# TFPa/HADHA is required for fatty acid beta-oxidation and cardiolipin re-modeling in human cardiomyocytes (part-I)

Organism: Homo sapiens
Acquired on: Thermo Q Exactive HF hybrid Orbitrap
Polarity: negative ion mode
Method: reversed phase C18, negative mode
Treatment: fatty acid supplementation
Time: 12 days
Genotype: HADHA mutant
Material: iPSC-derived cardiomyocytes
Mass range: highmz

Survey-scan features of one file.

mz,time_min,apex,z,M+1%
1433.8799,8.01,2.8e4,1,86
1557.8780,8.01,2.4e4,1,81
1489.9072,8.01,2.3e4,-,-
1631.9389,8.02,2.5e4,1,65
1335.0397,8.03,7.2e4,2,178
1360.0489,8.03,5.9e4,2,148
1598.9332,8.03,4.2e4,1,50
1634.9121,8.03,2.9e4,-,-
1523.9827,8.03,2.7e4,-,-
1596.9450,8.03,3.7e4,1,140
1590.9006,8.03,2.8e4,-,-
1490.9144,8.03,2.4e4,-,-
1679.9663,8.03,2.1e4,-,-
1692.9025,8.03,2.1e4,1,96
1522.9849,8.04,8.4e4,-,-
1658.9571,8.04,7.9e4,-,-
1591.9149,8.04,4.9e4,-,-
1604.9334,8.04,4.7e4,-,-
1644.9398,8.04,4.0e4,-,-
1480.9042,8.04,3.4e4,1,90
1669.9017,8.04,3.3e4,1,89
1605.9106,8.04,3.0e4,-,-
1574.8991,8.04,3.0e4,-,-
1660.9276,8.04,2.9e4,-,-
1546.8838,8.04,2.8e4,-,-
1457.9302,8.04,2.7e4,-,-
1630.9209,8.04,2.6e4,-,-
1689.9359,8.04,2.5e4,-,-
1223.9153,8.04,2.3e4,-,-
1538.8911,8.05,3.0e4,1,145
1552.9063,8.05,1.2e5,1,87
1473.1868,8.05,8.7e4,-,-
1516.9312,8.05,7.1e4,-,-
1624.9084,8.05,4.5e4,1,68
1428.9610,8.05,4.5e4,-,-
1736.2141,8.05,4.3e4,1,112
1514.9300,8.05,3.6e4,-,-
1683.9271,8.05,3.6e4,-,-
1637.9178,8.05,3.1e4,1,118
1406.9239,8.05,2.9e4,-,-
1586.9436,8.05,2.2e4,-,-
1614.9041,8.05,2.1e4,1,72
1502.9928,8.05,2.1e4,-,-
1607.9388,8.06,1.4e5,1,85
1593.9213,8.06,1.3e5,1,107
1472.7499,8.06,8.8e4,-,-
1466.4313,8.06,8.5e4,-,-
1509.9226,8.06,8.3e4,-,-
1505.8959,8.06,8.1e4,-,-
1587.9005,8.06,8.0e4,1,99
1583.8911,8.06,6.8e4,-,-
1657.9519,8.06,5.2e4,-,-
1675.9215,8.06,4.7e4,1,47
1558.9415,8.06,2.2e4,-,-
1601.9208,8.06,1.4e5,1,93
1561.9368,8.06,8.6e4,1,112
1548.9163,8.06,7.6e4,-,-
1651.9396,8.06,5.8e4,1,100
1472.7921,8.06,5.7e4,-,-
1573.8990,8.06,5.1e4,-,-
1661.9208,8.06,4.1e4,-,-
1569.9396,8.06,1.4e5,1,95
1459.9011,8.06,1.4e5,1,96
1441.4233,8.06,1.2e5,1,60
1515.9301,8.06,1.1e5,-,-
1522.8772,8.06,1.0e5,1,94
1421.6825,8.06,8.6e4,-,-
1422.2163,8.06,8.0e4,-,-
1483.9205,8.06,5.7e4,1,77
1610.9156,8.06,5.6e4,-,-
1422.2735,8.06,4.9e4,-,-
1613.8993,8.06,2.3e4,-,-
1506.9242,8.07,1.8e5,1,82
1471.7448,8.07,8.3e4,-,-
1580.9232,8.07,6.5e4,-,-
1510.9255,8.07,5.8e4,-,-
1623.9066,8.07,5.2e4,-,-
1421.6267,8.07,5.0e4,-,-
1544.8667,8.07,4.5e4,1,107
1421.0192,8.07,4.1e4,-,-
1444.7244,8.07,4.0e4,-,-
1559.8496,8.07,2.4e4,1,94
1407.9299,8.07,3.8e4,1,47
1563.9377,8.07,4.7e4,-,-
1572.9187,8.07,4.5e4,-,-
1504.8855,8.08,1.3e5,-,-
1427.9645,8.08,1.0e5,-,-
1541.9089,8.08,6.0e4,1,84
1611.9063,8.08,4.1e4,-,-
1491.9327,8.09,1.1e5,1,85
1554.9433,8.09,1.5e5,1,74
1454.4313,8.09,1.4e5,1,106
1533.9522,8.09,1.0e5,-,-
1521.8746,8.09,9.9e4,-,-
1619.9363,8.09,8.7e4,-,-
1459.9449,8.12,1.4e5,-,-
1374.1162,8.13,1.8e5,-,-
1390.8940,8.13,1.8e5,-,-
1529.9656,8.14,1.5e5,1,124
1477.9360,8.16,1.4e5,-,-
